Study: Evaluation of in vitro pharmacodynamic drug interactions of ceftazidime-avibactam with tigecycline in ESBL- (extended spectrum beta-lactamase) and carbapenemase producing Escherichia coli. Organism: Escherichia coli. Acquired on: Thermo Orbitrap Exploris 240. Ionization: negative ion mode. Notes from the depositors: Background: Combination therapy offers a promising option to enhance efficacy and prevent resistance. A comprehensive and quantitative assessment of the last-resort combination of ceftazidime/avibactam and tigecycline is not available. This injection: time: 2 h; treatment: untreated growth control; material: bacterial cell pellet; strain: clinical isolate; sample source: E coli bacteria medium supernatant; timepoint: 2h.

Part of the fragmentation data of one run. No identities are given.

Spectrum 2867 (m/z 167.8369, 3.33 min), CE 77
90.9484 5
97.8577 4
132.8680 100
167.8371 13

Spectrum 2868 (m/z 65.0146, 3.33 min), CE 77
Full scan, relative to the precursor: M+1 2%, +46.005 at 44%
60.5828 4
65.0146 100

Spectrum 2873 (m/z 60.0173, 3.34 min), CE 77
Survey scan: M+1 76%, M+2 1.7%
60.0173 100

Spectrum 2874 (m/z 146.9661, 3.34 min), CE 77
45.9936 4
61.9885 100

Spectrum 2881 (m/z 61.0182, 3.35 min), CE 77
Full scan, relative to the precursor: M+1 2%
61.0182 100

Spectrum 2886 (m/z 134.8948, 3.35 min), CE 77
79.0203 7
99.9258 12
134.8947 100

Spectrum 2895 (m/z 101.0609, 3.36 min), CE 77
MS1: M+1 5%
79.0735 11
101.0608 100

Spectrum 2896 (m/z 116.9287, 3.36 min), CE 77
42.2901 4
51.1898 4
59.2031 4
61.5823 5
71.0504 9
92.1767 4
95.2334 4
95.7494 4
97.8431 5
99.9260 34
116.9288 100

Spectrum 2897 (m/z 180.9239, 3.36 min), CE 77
47.1240 17
57.2620 17
59.0137 25
61.1761 16
65.5463 16
67.5711 17
83.0252 100
134.3515 20
174.4260 18

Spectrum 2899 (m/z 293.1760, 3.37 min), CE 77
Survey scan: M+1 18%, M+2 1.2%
71.0141 6
96.9606 4
192.1165 7
193.1607 4
220.1471 52
221.1550 100
236.0753 3
236.1058 77
274.8817 6
293.1777 4

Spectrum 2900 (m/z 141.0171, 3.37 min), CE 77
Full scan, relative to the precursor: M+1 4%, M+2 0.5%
59.0139 100

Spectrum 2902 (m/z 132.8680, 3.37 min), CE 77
51.2428 2
65.0144 2
70.4778 2
124.3661 2
132.8681 100

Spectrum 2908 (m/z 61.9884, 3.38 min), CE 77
45.9935 6
61.9885 100

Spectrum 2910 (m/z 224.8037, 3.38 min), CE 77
126.9051 54
224.8035 100

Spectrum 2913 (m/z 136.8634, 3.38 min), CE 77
69.0366 5
99.9262 6
136.8630 100

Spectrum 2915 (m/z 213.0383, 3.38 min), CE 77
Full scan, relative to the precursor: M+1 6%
59.0139 17
95.9013 15
99.0090 100
129.9923 16

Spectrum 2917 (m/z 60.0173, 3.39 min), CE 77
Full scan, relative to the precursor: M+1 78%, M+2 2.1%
60.0173 100

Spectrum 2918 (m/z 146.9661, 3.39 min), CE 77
45.9936 4
61.9885 100

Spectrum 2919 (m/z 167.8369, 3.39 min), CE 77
47.7556 7
56.9606 6
68.2441 5
116.1806 6
132.8680 100
167.8371 10

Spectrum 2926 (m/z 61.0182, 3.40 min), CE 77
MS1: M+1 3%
61.0182 100

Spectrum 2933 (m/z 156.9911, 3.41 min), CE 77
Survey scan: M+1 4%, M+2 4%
59.0140 100
112.9224 15

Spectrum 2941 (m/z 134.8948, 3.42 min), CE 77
84.0941 6
99.9262 15
134.8946 100

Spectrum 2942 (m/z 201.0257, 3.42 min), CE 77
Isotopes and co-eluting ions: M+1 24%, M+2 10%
46.8406 16
49.9345 14
50.3190 18
59.0140 100
82.0743 14
144.2990 15

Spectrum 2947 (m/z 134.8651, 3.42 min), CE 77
65.9065 2
99.9263 5
134.8656 100

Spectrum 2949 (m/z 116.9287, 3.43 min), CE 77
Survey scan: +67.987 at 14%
71.0501 6
99.9260 33
116.9288 100

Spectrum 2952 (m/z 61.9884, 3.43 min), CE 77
45.9935 7
61.9885 100

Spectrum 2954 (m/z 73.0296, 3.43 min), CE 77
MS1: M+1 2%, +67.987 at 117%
51.8067 2
73.0296 100

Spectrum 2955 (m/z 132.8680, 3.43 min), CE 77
53.4778 2
74.1231 2
124.0122 1
128.8030 2
132.8681 100

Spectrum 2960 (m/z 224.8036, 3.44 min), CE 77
126.9050 56
139.1657 8
141.0713 9
175.0001 8
218.2477 8
224.8037 100

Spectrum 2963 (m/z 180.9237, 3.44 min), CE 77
52.3068 19
83.0250 100
90.1930 19
139.5191 19

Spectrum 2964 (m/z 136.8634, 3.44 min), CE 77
63.2572 5
65.5985 5
87.2271 5
136.8630 100

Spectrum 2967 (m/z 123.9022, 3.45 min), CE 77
123.9023 100

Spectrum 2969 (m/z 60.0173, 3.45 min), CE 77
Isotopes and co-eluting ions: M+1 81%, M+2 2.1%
60.0173 100

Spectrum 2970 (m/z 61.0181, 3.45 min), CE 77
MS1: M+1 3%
61.0182 100

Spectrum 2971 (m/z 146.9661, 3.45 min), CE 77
45.9936 4
61.9885 100

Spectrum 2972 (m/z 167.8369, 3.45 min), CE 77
57.0876 5
76.0288 5
132.8681 100
167.8359 10

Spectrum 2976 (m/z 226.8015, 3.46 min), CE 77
55.9896 16
95.0939 17
126.9053 83
226.8013 100

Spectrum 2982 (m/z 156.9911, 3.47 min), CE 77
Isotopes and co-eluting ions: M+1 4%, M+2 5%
59.0139 100
112.1200 11
137.0970 11

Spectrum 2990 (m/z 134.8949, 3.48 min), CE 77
69.9423 6
99.9258 14
134.8947 100

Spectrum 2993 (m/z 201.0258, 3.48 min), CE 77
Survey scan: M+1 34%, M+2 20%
59.0139 100
62.9958 12
69.0762 14
107.9931 13
160.1634 14

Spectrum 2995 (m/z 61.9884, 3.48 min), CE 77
45.9935 7
61.9885 100

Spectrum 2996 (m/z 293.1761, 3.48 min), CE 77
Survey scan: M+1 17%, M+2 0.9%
71.0140 7
192.1165 8
193.1603 3
220.1467 44
221.1550 100
236.1056 56
274.8816 5

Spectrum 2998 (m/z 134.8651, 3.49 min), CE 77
54.0586 2
99.9262 5
134.8656 100

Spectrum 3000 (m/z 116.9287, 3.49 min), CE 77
44.7006 6
48.3737 5
83.9821 5
99.9261 36
116.9288 100

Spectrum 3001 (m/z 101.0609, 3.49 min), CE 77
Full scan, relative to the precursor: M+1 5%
72.5823 12
101.0610 100

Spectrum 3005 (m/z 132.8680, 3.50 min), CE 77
89.9076 2
100.5526 2
126.4322 2
132.8680 100

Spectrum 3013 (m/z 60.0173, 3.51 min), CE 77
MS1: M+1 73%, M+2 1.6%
60.0173 100

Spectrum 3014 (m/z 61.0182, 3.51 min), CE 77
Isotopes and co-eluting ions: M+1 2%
61.0182 100

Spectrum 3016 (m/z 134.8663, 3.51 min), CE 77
70.9761 2
80.9809 2
99.9260 3
134.8656 100

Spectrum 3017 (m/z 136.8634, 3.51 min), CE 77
48.9605 5
136.8631 100

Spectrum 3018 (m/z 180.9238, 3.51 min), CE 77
48.3786 19
50.7777 17
57.3165 18
57.7741 17
58.7137 18
61.2539 18
63.1859 17
75.3670 19
83.0251 100
97.6906 17
109.7230 17
112.4362 17
113.8315 17
180.9253 21

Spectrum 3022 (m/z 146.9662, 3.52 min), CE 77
61.9885 100

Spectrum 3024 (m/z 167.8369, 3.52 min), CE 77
51.9118 7
66.3004 7
68.7127 7
70.4565 7
71.1559 7
132.8681 100
167.8372 13

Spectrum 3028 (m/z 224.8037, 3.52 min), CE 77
50.7744 14
53.6809 12
56.9163 14
62.4514 13
73.7187 13
95.2577 13
118.3121 12
126.9051 76
224.8037 100

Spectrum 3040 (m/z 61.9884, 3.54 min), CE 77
45.9935 7
61.9885 100

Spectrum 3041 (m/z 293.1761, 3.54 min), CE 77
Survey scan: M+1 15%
71.0142 4
96.9607 4
192.1167 7
220.1471 47
221.1549 100
236.1057 58
236.1343 4
274.8814 5
293.1802 4

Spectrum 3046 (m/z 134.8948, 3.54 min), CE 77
81.0193 4
99.9259 13
134.8946 100

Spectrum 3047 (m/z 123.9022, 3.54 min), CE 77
43.6335 9
57.3445 9
123.9023 100

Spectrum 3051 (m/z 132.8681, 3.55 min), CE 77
43.7059 2
54.4960 2
60.7473 2
70.4805 2
91.7036 2
101.7806 2
132.8681 100

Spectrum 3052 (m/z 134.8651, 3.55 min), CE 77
99.9263 5
131.8347 2
134.8656 100

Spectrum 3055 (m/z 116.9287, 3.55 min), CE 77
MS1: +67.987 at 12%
40.7395 4
42.1170 4
43.0444 4
44.6988 4
56.2987 4
56.7882 4
86.6795 4
99.9259 30
116.9288 100

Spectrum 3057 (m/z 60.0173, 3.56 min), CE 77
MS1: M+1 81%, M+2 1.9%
60.0173 100

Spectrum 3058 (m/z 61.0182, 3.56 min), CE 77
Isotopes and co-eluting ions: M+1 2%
61.0182 100

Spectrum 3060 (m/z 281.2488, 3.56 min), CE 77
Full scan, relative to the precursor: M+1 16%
139.5868 5
281.2489 100

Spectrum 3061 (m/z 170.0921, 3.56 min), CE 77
66.8922 8
132.8685 33
134.8655 100
153.0662 30
170.0913 9

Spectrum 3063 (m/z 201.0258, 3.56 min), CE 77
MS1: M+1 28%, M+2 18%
59.0140 100
96.9813 12
106.7959 12

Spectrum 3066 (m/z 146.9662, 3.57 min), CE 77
45.9935 3
61.9885 100

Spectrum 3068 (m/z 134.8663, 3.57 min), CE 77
55.9142 1
95.1142 2
99.9261 4
134.8656 100

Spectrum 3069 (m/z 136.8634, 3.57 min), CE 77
136.8630 100
136.8914 31
137.0916 8
137.1045 33

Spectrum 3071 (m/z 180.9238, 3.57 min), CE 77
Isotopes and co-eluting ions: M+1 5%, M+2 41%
52.2210 20
53.7542 19
65.6702 21
83.0251 100
111.7674 23

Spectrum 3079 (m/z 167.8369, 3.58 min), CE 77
41.7836 10
46.9647 10
76.6780 11
132.8682 100
156.4697 10
167.8362 21

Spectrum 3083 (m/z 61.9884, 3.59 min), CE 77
45.9936 8
61.9885 100

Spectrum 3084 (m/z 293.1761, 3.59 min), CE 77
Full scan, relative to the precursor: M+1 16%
71.0140 6
96.9609 3
192.1164 9
193.1608 6
220.1472 52
221.1550 100
221.1826 5
236.1056 52
274.8825 4

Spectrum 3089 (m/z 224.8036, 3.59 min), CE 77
54.7100 10
109.2704 10
126.9054 55
168.8093 12
224.8035 100

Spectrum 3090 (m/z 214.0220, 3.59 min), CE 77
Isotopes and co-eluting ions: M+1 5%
133.0328 100

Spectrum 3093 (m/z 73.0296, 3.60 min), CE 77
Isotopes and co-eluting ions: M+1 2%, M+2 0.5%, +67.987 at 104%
67.2285 2
73.0296 100

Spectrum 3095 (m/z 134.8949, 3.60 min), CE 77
57.0005 5
85.0672 5
99.9261 12
134.8948 100

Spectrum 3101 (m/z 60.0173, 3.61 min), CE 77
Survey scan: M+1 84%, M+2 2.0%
59.0141 1
60.0173 100

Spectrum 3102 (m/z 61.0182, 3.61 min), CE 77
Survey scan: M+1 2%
61.0182 100

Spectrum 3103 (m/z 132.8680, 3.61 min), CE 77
58.7842 2
58.7881 2
124.0084 2
132.8681 100

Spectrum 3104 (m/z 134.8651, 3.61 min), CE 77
99.9260 6
131.5534 2
134.8657 100

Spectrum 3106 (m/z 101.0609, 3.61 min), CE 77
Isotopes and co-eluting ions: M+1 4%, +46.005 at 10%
100.9340 11
101.0610 100

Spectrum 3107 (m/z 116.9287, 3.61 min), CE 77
48.0438 5
95.8778 6
99.9261 37
116.9287 100

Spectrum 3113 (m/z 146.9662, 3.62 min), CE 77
45.9936 5
61.9885 100
71.0505 8
87.1111 4

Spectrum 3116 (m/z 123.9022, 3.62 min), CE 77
44.3982 9
70.1007 9
123.9025 100

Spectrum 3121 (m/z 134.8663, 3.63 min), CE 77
55.0722 1
99.9258 4
134.8657 100

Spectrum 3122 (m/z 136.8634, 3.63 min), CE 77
42.9173 5
59.0138 5
93.0467 6
99.9268 6
136.8629 100

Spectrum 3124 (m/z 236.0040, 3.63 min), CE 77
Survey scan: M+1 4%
59.0142 11
151.0265 100
192.1159 12

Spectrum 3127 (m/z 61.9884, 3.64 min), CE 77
45.9935 7
61.9885 100

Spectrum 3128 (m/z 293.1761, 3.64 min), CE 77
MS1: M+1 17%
71.0141 6
192.1156 6
220.1471 52
221.1550 100
221.1824 4
236.1056 60

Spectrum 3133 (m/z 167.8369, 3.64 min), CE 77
79.6052 29
95.7449 29
120.6135 31
123.7012 26
132.8685 100
